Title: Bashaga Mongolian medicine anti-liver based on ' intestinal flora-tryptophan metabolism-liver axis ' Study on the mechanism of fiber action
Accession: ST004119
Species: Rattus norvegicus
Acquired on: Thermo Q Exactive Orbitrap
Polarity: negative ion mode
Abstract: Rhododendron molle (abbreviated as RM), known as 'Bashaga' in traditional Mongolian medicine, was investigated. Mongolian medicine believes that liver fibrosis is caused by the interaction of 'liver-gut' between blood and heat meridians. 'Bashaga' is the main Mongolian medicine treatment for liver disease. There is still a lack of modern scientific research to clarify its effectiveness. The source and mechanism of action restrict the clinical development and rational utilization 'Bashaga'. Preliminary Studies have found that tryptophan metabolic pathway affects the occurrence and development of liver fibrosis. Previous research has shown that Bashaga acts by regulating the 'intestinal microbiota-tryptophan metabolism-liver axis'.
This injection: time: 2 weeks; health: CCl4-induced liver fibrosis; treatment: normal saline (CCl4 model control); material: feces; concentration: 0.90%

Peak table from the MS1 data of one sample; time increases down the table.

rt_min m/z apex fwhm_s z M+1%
10.66 359.8629 7.6e4 45 - -
10.66 543.3329 7.2e4 13 - -
10.66 102.9555 6.7e4 13 - -
10.66 273.0383 6.6e4 15 - -
10.66 153.0044 5.7e4 15 - -
10.66 275.9381 3.5e4 32 - -
10.66 163.0603 2.7e4 15 - -
10.69 299.2591 3.1e5 9 - -
10.69 354.3013 3.0e5 6 - -
10.69 417.3375 2.5e5 26 - -
10.69 547.0710 1.4e5 17 1 37
10.69 370.9444 1.4e5 70 - -
10.69 197.9625 1.1e5 70 - -
10.69 160.9345 1.1e5 28 - -
10.69 274.8853 7.0e4 11 - -
10.73 412.2888 9.0e4 6 - -
10.73 425.1584 5.4e4 13 - -
10.76 174.8863 8.2e4 26 - -
10.76 461.3640 5.0e4 11 - -
10.76 187.9650 3.5e4 11 - -
10.80 418.9155 1.1e5 36 - -
10.80 185.9680 9.8e4 41 - -
10.80 376.8530 6.7e4 40 - -
10.80 523.3093 6.2e4 26 - -
10.80 178.8391 5.0e4 47 - -
10.83 429.1738 4.0e5 9 - -
10.83 591.4628 3.2e5 40 1 52
10.83 302.9571 8.3e4 42 - -
10.83 323.9093 6.0e4 38 - -
10.83 506.9194 5.7e4 15 - -
10.83 605.4407 4.7e4 9 - -
10.83 236.9494 4.6e4 15 - -
10.83 360.9159 2.7e4 32 - -
10.87 367.1580 1.1e5 6 - -
10.87 491.2835 7.0e4 15 - -
10.87 352.9056 4.8e4 30 - -
10.87 225.1492 3.9e4 34 - -
10.87 472.9118 3.6e4 15 - -
10.87 200.9540 3.5e4 19 - -
10.87 190.0137 3.1e4 17 - -
